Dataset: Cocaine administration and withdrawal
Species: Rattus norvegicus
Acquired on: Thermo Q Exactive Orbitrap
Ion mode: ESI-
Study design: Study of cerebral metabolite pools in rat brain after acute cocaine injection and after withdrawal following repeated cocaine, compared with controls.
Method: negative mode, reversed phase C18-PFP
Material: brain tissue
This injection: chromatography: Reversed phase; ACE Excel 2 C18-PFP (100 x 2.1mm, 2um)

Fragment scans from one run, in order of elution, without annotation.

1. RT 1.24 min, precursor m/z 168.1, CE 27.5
124.0	999
148.0	665
168.1	14
149.0	11

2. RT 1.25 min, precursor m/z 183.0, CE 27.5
165.0	999
139.1	31

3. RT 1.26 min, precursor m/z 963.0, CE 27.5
827.0	999
665.0	110
843.3	93
894.7	81
781.8	80
748.4	80
885.3	73
767.4	58
793.3	44
681.1	43
843.9	22
518.5	21
881.2	19
579.1	18

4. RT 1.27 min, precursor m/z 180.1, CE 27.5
162.9	999
119.0	102
93.0	100
179.9	95
164.1	89
136.2	65
135.5	39
160.9	35
137.1	23
153.0	20
151.1	15
109.1	15

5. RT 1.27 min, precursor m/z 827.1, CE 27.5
665.2	999
749.2	983
503.2	641
809.1	369
586.9	332
485.2	323
545.2	288
766.9	187
605.1	186
340.9	129
383.2	120
443.1	118
707.4	114
664.5	87

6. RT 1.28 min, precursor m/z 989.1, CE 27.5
827.1	999
485.1	872
665.0	612
911.0	231
605.0	220
749.2	216
383.3	96
869.3	87
707.3	83
767.0	76
929.1	63
748.6	24
323.2	20
502.9	19

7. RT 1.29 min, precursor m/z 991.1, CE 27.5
828.1	999
666.1	659
485.2	414
486.2	402
912.2	361
827.1	337
665.1	331
750.2	274
606.0	185
930.1	141
604.9	131
870.3	117
911.5	115
768.1	96

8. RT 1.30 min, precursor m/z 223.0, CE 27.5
206.0	999
205.0	280

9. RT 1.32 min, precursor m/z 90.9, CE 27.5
90.9	999
71.0	97
58.9	64
88.9	44
61.0	3

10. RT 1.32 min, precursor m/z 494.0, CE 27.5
464.0	999
455.1	680
160.8	557
476.2	508
413.0	501
434.4	408
395.9	326
369.9	250
435.2	189
485.0	119
449.2	92
450.0	89
404.2	84
230.5	83

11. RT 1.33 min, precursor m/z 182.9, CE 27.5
164.9	999
164.3	86
139.1	52
101.0	11

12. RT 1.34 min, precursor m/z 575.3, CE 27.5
536.1	999
545.3	560
557.0	302
494.1	263
543.8	154
511.4	143
530.3	117
485.3	93
226.1	91
221.1	91
512.6	86
468.2	80
529.5	73
455.2	70

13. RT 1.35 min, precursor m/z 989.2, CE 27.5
827.1	999
665.2	969
911.2	404
749.0	366
503.0	279
605.1	249
545.2	187
766.9	184
707.3	146
664.5	131
929.1	93
971.1	91
485.1	87
869.4	68

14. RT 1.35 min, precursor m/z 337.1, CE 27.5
225.0	999
154.0	114
207.0	83
184.9	56
226.1	54
186.1	29
294.1	20
111.1	18
211.0	15
293.2	10

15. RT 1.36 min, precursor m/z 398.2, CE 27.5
218.0	999
219.1	93
175.1	36
176.1	24
162.0	21
152.9	17

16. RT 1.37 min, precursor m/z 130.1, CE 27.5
130.1	999

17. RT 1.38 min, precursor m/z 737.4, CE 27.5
698.2	999
677.3	861
656.2	842
707.1	603
596.3	247
575.2	150
626.1	132
617.2	109
664.9	52
719.2	47
657.2	32
707.9	30
545.2	28
647.3	27

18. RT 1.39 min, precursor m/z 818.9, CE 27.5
737.3	999
779.2	827
758.3	505
788.3	457
656.2	187
698.1	174
707.3	173
677.2	159
759.0	153
779.8	135
698.7	75
656.8	48
617.4	42
677.9	37

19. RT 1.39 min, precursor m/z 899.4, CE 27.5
818.2	999
860.4	726
839.3	625
869.2	330
737.2	312
758.3	200
779.3	171
788.2	88
698.2	71
647.2	46
485.2	31
809.2	30
859.7	29
707.3	29

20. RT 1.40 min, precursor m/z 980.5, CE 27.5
899.2	999
941.2	573
920.3	482
818.3	349
839.5	341
860.2	235
950.2	221
899.9	200
869.6	145
779.2	130
942.0	99
920.9	84
728.3	80
950.9	80

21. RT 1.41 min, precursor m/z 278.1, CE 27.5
188.0	999
230.1	457
116.1	131
218.0	117
260.0	102
161.0	101
101.0	71
158.0	67
200.1	33
242.0	11

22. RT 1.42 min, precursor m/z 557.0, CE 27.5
278.0	999
188.0	128
230.1	49
200.2	19
260.2	16
218.0	13
212.0	11

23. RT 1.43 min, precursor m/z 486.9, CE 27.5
243.1	999
200.1	24

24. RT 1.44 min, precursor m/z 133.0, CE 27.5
133.2	999

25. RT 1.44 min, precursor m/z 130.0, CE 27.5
130.1	999

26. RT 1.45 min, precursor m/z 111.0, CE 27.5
110.9	999

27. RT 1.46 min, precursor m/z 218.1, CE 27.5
87.9	999
146.1	77

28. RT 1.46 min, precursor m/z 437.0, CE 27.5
218.2	999

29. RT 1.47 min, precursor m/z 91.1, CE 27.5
90.9	999
70.9	91
59.0	52
88.9	50

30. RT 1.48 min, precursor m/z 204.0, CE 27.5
159.9	999
161.0	15
